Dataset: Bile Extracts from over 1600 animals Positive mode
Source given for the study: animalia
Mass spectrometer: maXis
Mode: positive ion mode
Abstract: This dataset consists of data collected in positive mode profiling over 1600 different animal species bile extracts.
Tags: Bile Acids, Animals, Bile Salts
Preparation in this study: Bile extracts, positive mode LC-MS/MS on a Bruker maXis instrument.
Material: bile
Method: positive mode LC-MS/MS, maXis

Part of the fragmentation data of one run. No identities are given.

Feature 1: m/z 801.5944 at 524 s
147.119:2
149.132:2
184.073:6
200.954:2
226.949:3
455.294:2
547.401:2
735.549:2
743.564:2
780.550:2
782.549:2
783.506:3
783.594:12
784.519:2
784.584:8
785.607:6
786.589:2
797.552:7
798.504:4
798.561:9
799.576:30
801.596:100

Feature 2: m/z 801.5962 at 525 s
184.072:11
226.950:2
250.153:2
547.409:3
591.438:2
633.441:3
689.488:2
755.572:3
781.512:2
783.593:9
784.522:4
784.592:3
785.552:4
785.595:5
786.559:2
786.612:2
797.558:8
798.459:2
798.555:9
799.397:3
799.585:33
801.593:100

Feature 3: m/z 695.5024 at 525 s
123.043:4
173.095:5
177.090:4
226.949:6
249.146:16
303.155:7
319.181:6
371.218:10
421.305:21
422.309:4
439.275:5
629.416:5
635.468:11
636.491:4
645.535:4
678.498:7
691.525:5
692.493:19
692.517:20
693.377:8
693.503:100
695.509:89

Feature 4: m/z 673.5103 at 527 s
121.094:2
135.119:2
159.116:2
184.069:5
200.955:7
207.100:2
275.167:1
333.201:2
421.307:3
615.410:2
615.479:4
616.478:3
655.505:11
656.445:2
656.510:4
657.477:3
657.520:4
670.487:5
671.318:2
671.492:36
673.511:100

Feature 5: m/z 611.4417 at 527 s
107.084:4
135.071:5
162.051:4
163.148:5
175.148:4
200.138:5
200.950:26
202.159:5
249.139:5
303.224:6
304.242:6
308.212:5
329.229:5
336.922:8
352.193:8
416.254:7
453.371:5
608.367:6
608.483:72
609.433:46
609.487:64
611.445:100

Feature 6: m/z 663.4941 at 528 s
604.465:3
643.507:20
644.520:7
645.473:8
646.508:4
660.460:8
660.505:8
661.310:4
661.504:75
663.492:100

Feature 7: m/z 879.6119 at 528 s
123.043:7
225.108:6
226.950:5
291.157:4
387.253:4
446.296:5
523.373:5
581.411:5
605.407:7
607.372:5
607.423:10
665.460:5
813.549:5
861.606:15
862.616:11
863.611:6
875.629:17
876.604:17
876.664:17
877.472:6
877.606:47
879.619:100

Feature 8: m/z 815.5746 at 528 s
184.073:28
633.484:9
657.490:9
659.425:7
659.504:35
660.452:8
660.501:20
661.512:9
679.532:5
701.506:11
749.573:20
750.551:7
750.592:8
797.571:5
798.552:7
799.578:8
811.574:9
812.546:10
812.607:8
813.473:14
813.562:35
815.576:100

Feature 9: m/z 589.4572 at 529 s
123.044:1
147.107:1
148.083:2
174.089:1
184.893:1
191.019:1
192.098:1
192.121:1
200.958:1
202.159:1
212.023:1
224.102:1
229.136:1
252.879:2
297.138:1
326.237:1
424.376:1
545.371:1
557.432:1
586.388:1
587.450:12
589.458:100

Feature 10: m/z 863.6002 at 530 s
233.152:11
249.152:10
282.141:23
291.154:16
479.342:9
591.434:77
592.449:37
593.445:15
633.445:11
649.467:34
650.484:9
663.494:24
664.501:11
689.491:10
765.570:18
845.591:11
847.596:12
859.546:14
859.622:41
860.623:59
861.449:11
861.608:100

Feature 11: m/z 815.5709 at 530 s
147.119:5
184.075:34
200.951:9
226.954:6
233.154:7
657.494:9
659.503:41
660.497:15
679.524:6
717.554:6
747.529:6
749.561:18
750.568:13
767.610:5
797.566:10
799.564:6
799.608:6
811.551:12
812.559:13
813.446:7
813.581:42
815.580:100

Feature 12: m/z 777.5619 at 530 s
184.071:19
233.151:7
234.125:5
251.128:7
549.374:5
605.427:5
607.415:5
647.464:6
665.469:8
731.559:12
732.565:6
757.516:6
757.556:6
759.530:6
762.533:5
773.560:25
774.351:5
774.521:24
774.567:35
775.403:14
775.548:100
777.562:100
